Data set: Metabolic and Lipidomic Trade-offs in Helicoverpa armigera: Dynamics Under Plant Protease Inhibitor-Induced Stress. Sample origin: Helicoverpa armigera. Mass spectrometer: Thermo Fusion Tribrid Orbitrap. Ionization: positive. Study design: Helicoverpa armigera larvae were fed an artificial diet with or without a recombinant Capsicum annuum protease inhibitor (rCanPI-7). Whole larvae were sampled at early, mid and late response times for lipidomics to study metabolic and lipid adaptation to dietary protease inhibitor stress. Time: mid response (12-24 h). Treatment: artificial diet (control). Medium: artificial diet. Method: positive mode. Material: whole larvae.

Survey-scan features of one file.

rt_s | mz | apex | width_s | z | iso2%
794 | 963.7630 | 2.1e5 | 12 | - | -
794 | 645.5994 | 2.0e5 | 7 | - | -
794 | 712.6453 | 1.9e5 | 11 | - | -
794 | 537.5357 | 1.8e5 | 32 | - | -
794 | 659.5582 | 1.8e5 | 12 | - | -
794 | 923.7319 | 1.8e5 | 17 | - | -
794 | 919.7791 | 1.6e5 | 38 | - | -
794 | 807.5710 | 1.6e5 | 13 | - | -
794 | 498.9013 | 1.3e5 | 25 | - | -
794 | 784.6399 | 1.3e5 | 25 | - | -
794 | 664.6243 | 1.3e5 | 17 | - | -
796 | 828.6485 | 1.1e6 | 28 | 1 | 24
796 | 776.6174 | 1.0e6 | 19 | 1 | 12
796 | 672.5932 | 9.5e5 | 10 | 1 | -
796 | 882.7771 | 9.1e5 | 12 | 1 | 14
796 | 738.6608 | 8.2e5 | 10 | 1 | -
796 | 338.3417 | 7.0e5 | 117 | 1 | -
796 | 959.8036 | 6.6e5 | 27 | - | -
796 | 889.6901 | 6.5e5 | 15 | 1 | -
796 | 786.6370 | 5.4e5 | 23 | 1 | -
796 | 654.6031 | 5.0e5 | 12 | 1 | -
796 | 931.6798 | 4.1e5 | 12 | 1 | -
796 | 650.6448 | 3.6e5 | 10 | 1 | -
796 | 687.5539 | 3.5e5 | 14 | 1 | -
796 | 920.7917 | 2.9e5 | 27 | 1 | -
796 | 958.8088 | 2.5e5 | 27 | - | -
796 | 856.7037 | 2.0e5 | 38 | - | -
796 | 650.6087 | 2.0e5 | 14 | - | -
796 | 633.5819 | 1.8e5 | 19 | - | -
796 | 851.6747 | 1.6e5 | 12 | - | -
796 | 601.5173 | 1.5e5 | 17 | - | -
796 | 430.9138 | 1.5e5 | 34 | - | -
796 | 768.6718 | 1.3e5 | 10 | - | -
796 | 938.7810 | 1.3e5 | 28 | - | -
796 | 685.4359 | 1.2e5 | 27 | - | -
796 | 556.4424 | 9.5e4 | 36 | - | -
796 | 468.3898 | 9.0e4 | 21 | - | -
798 | 846.7186 | 5.2e5 | 15 | 1 | -
798 | 795.6356 | 3.4e5 | 15 | - | -
798 | 680.6190 | 2.9e5 | 10 | - | -
798 | 384.3472 | 2.9e5 | 49 | - | -
798 | 734.6283 | 2.5e5 | 17 | - | -
798 | 856.7397 | 2.2e5 | 15 | - | -
798 | 942.7765 | 2.1e5 | 21 | - | -
798 | 927.7061 | 1.8e5 | 30 | 1 | -
798 | 929.7211 | 1.7e5 | 14 | - | -
798 | 651.6110 | 1.5e5 | 12 | - | -
798 | 284.3311 | 1.4e5 | 30 | - | -
798 | 955.7339 | 1.4e5 | 21 | - | -
798 | 866.6652 | 1.2e5 | 19 | - | -
798 | 895.7798 | 1.2e5 | 29 | - | -
798 | 566.8890 | 9.3e4 | 32 | - | -
800 | 880.7630 | 9.0e5 | 15 | 1 | -
800 | 819.6268 | 8.2e5 | 8 | 1 | -
800 | 999.8106 | 6.7e5 | 10 | 1 | 24
800 | 853.7286 | 6.5e5 | 10 | 1 | -
800 | 885.7158 | 6.0e5 | 14 | 1 | -
800 | 666.6395 | 4.2e5 | 23 | 1 | -
800 | 809.7068 | 4.2e5 | 10 | - | -
800 | 839.6742 | 4.2e5 | 15 | 1 | -
800 | 1008.7991 | 4.1e5 | 8 | 1 | -
800 | 982.7841 | 4.1e5 | 10 | 1 | -
800 | 647.4096 | 3.2e5 | 14 | - | -
800 | 835.6006 | 3.1e5 | 6 | - | -
800 | 724.6251 | 2.5e5 | 10 | - | -
800 | 966.7841 | 2.3e5 | 23 | - | -
800 | 646.6131 | 1.7e5 | 15 | - | -
800 | 648.6287 | 1.6e5 | 14 | - | -
800 | 820.7034 | 1.6e5 | 19 | - | -
802 | 879.7451 | 6.5e5 | 14 | - | -
802 | 708.6145 | 5.9e5 | 15 | 1 | -
802 | 898.7504 | 5.6e5 | 14 | 1 | -
802 | 813.6592 | 5.3e5 | 10 | - | -
802 | 961.8225 | 5.0e5 | 15 | - | -
802 | 808.7032 | 4.9e5 | 10 | - | -
802 | 877.6899 | 4.7e5 | 12 | 1 | -
802 | 1025.8265 | 4.2e5 | 10 | 1 | -
802 | 636.6303 | 2.3e5 | 8 | - | -
802 | 668.6552 | 2.2e5 | 14 | - | -
802 | 772.2747 | 2.0e5 | 8 | 1 | -
802 | 965.7781 | 1.6e5 | 15 | - | -
802 | 295.2267 | 1.1e5 | 103 | - | -
802 | 359.3154 | 8.2e4 | 17 | - | -
804 | 715.5467 | 9.9e5 | 13 | 1 | -
804 | 805.6783 | 9.6e5 | 23 | 1 | 17
804 | 832.2414 | 5.7e5 | 10 | 1 | 40
804 | 960.8252 | 4.2e5 | 14 | - | -
804 | 625.5770 | 3.4e5 | 13 | - | -
804 | 670.5983 | 3.3e5 | 15 | 1 | -
804 | 783.5348 | 3.1e5 | 13 | 1 | -
804 | 696.6142 | 2.0e5 | 11 | - | -
804 | 843.7071 | 1.4e5 | 11 | 1 | -
804 | 1058.6886 | 1.4e5 | 11 | - | -
804 | 645.6144 | 1.1e5 | 9 | - | -
804 | 919.5087 | 9.7e4 | 11 | - | -
806 | 668.6195 | 9.9e5 | 13 | 1 | 12
806 | 869.7239 | 8.3e5 | 15 | 1 | -
806 | 673.5747 | 3.2e5 | 9 | 1 | -
806 | 705.5176 | 2.1e5 | 13 | - | -
806 | 881.6646 | 2.1e5 | 19 | 1 | -
807 | 802.6696 | 3.6e5 | 11 | - | -
807 | 446.1195 | 2.5e5 | 105 | - | -
807 | 555.3538 | 1.3e5 | 43 | - | -
807 | 722.6299 | 1.1e5 | 11 | - | -
807 | 720.6870 | 1.0e5 | 7 | - | -
807 | 533.8425 | 7.4e4 | 18 | - | -
809 | 775.6700 | 9.1e5 | 17 | - | -
809 | 228.1898 | 3.4e5 | 11 | - | -
809 | 883.7221 | 2.4e5 | 7 | - | -
809 | 829.6796 | 2.2e5 | 15 | 1 | -
809 | 922.8062 | 1.5e5 | 19 | 1 | -
809 | 438.3790 | 1.2e5 | 22 | - | -
809 | 365.1054 | 1.2e5 | 49 | - | -
809 | 1024.8332 | 8.6e4 | 9 | - | -
809 | 658.5107 | 7.7e4 | 24 | - | -
809 | 281.2474 | 7.3e4 | 27 | - | -
809 | 600.4681 | 7.2e4 | 15 | - | -
809 | 1053.6958 | 7.0e4 | 7 | - | -
809 | 355.2842 | 6.6e4 | 17 | - | -
809 | 221.6861 | 5.9e4 | 9 | - | -
811 | 694.6350 | 1.1e6 | 11 | 1 | -
811 | 926.7808 | 3.5e5 | 18 | 1 | -
811 | 912.6972 | 3.0e5 | 9 | - | -
811 | 1050.8455 | 3.0e5 | 13 | 1 | -
811 | 319.2842 | 2.7e5 | 111 | - | -
811 | 907.6802 | 2.3e5 | 19 | 1 | -
811 | 954.7881 | 2.1e5 | 13 | 1 | -
811 | 228.4403 | 2.1e5 | 11 | - | -
811 | 953.7928 | 2.0e5 | 11 | - | -
811 | 638.6452 | 1.9e5 | 13 | 1 | -
811 | 228.1935 | 1.7e5 | 13 | - | -
811 | 391.2843 | 1.7e5 | 83 | - | -
811 | 228.4439 | 1.2e5 | 15 | - | -
811 | 311.2580 | 1.0e5 | 90 | - | -
813 | 912.7234 | 6.6e5 | 11 | - | -
813 | 764.6558 | 6.4e5 | 9 | 1 | -
813 | 985.7094 | 2.7e5 | 13 | 1 | -
813 | 740.6772 | 2.4e5 | 9 | 1 | -
813 | 635.5977 | 1.6e5 | 13 | - | -
813 | 975.6789 | 1.2e5 | 11 | - | -
813 | 832.7391 | 1.1e5 | 20 | - | -
813 | 833.7431 | 1.1e5 | 11 | - | -
813 | 445.2883 | 9.0e4 | 13 | - | -
813 | 916.6369 | 8.3e4 | 7 | 1 | -
815 | 848.7346 | 6.8e5 | 18 | 1 | -
815 | 610.5771 | 4.1e5 | 15 | 1 | -
815 | 689.5696 | 3.7e5 | 13 | - | -
815 | 810.7191 | 2.7e5 | 11 | 1 | -
815 | 652.6246 | 2.6e5 | 9 | - | -
815 | 812.6770 | 2.5e5 | 9 | 1 | -
815 | 721.5782 | 2.4e5 | 9 | 1 | -
815 | 822.7182 | 2.2e5 | 13 | 1 | -
815 | 712.6818 | 1.6e5 | 7 | - | -
815 | 858.7555 | 1.6e5 | 17 | 1 | -
815 | 511.3276 | 1.4e5 | 94 | - | -
815 | 653.5662 | 1.3e5 | 9 | 1 | -
815 | 490.4256 | 1.2e5 | 57 | - | -
815 | 992.8062 | 1.1e5 | 7 | - | -
815 | 716.5235 | 9.7e4 | 6 | - | -
815 | 394.3527 | 6.0e4 | 11 | - | -
817 | 879.7059 | 1.1e6 | 13 | 1 | -
817 | 710.6300 | 1.1e6 | 15 | 1 | -
817 | 774.6378 | 6.7e5 | 18 | - | -
817 | 736.6456 | 5.2e5 | 13 | 1 | -
817 | 905.7217 | 3.5e5 | 13 | 1 | -
817 | 636.5919 | 2.2e5 | 13 | - | -
817 | 853.6895 | 1.8e5 | 15 | - | -
817 | 967.7925 | 1.7e5 | 11 | 1 | -
819 | 784.6819 | 2.6e5 | 11 | 1 | -
819 | 855.7451 | 2.0e5 | 9 | - | -
819 | 715.5853 | 1.3e5 | 13 | 1 | -
819 | 362.9262 | 1.0e5 | 18 | - | -
819 | 895.6790 | 8.6e4 | 9 | - | -
819 | 793.6317 | 8.4e4 | 9 | - | -
820 | 763.6641 | 2.6e5 | 20 | - | -
820 | 962.8395 | 1.9e5 | 36 | - | -
820 | 1010.8115 | 1.8e5 | 24 | 1 | -
820 | 700.6241 | 1.8e5 | 7 | 1 | -
820 | 838.6921 | 1.4e5 | 9 | 1 | -
820 | 726.6403 | 1.4e5 | 16 | - | -
820 | 420.8850 | 8.2e4 | 7 | - | -
820 | 720.6505 | 8.2e4 | 9 | - | -
820 | 353.2321 | 7.8e4 | 24 | - | -
822 | 791.6366 | 7.1e5 | 22 | - | -
822 | 652.6607 | 5.5e5 | 15 | 1 | -
822 | 841.6900 | 4.5e5 | 20 | 1 | -
822 | 810.6980 | 3.5e5 | 15 | 1 | -
822 | 906.2603 | 3.4e5 | 13 | 1 | 66
822 | 838.6302 | 3.3e5 | 24 | 1 | -
822 | 775.6413 | 3.0e5 | 22 | 1 | -
822 | 963.8419 | 2.1e5 | 24 | - | -
822 | 1027.8440 | 2.1e5 | 16 | 1 | -
822 | 708.6504 | 1.9e5 | 13 | 1 | -
822 | 698.6298 | 1.8e5 | 16 | - | -
822 | 809.6516 | 1.6e5 | 20 | 1 | -
822 | 938.8297 | 1.5e5 | 13 | - | -
822 | 883.6807 | 1.4e5 | 13 | - | -
822 | 846.2926 | 1.2e5 | 7 | - | -
822 | 847.2945 | 1.2e5 | 7 | - | -
822 | 882.7638 | 9.6e4 | 13 | - | -
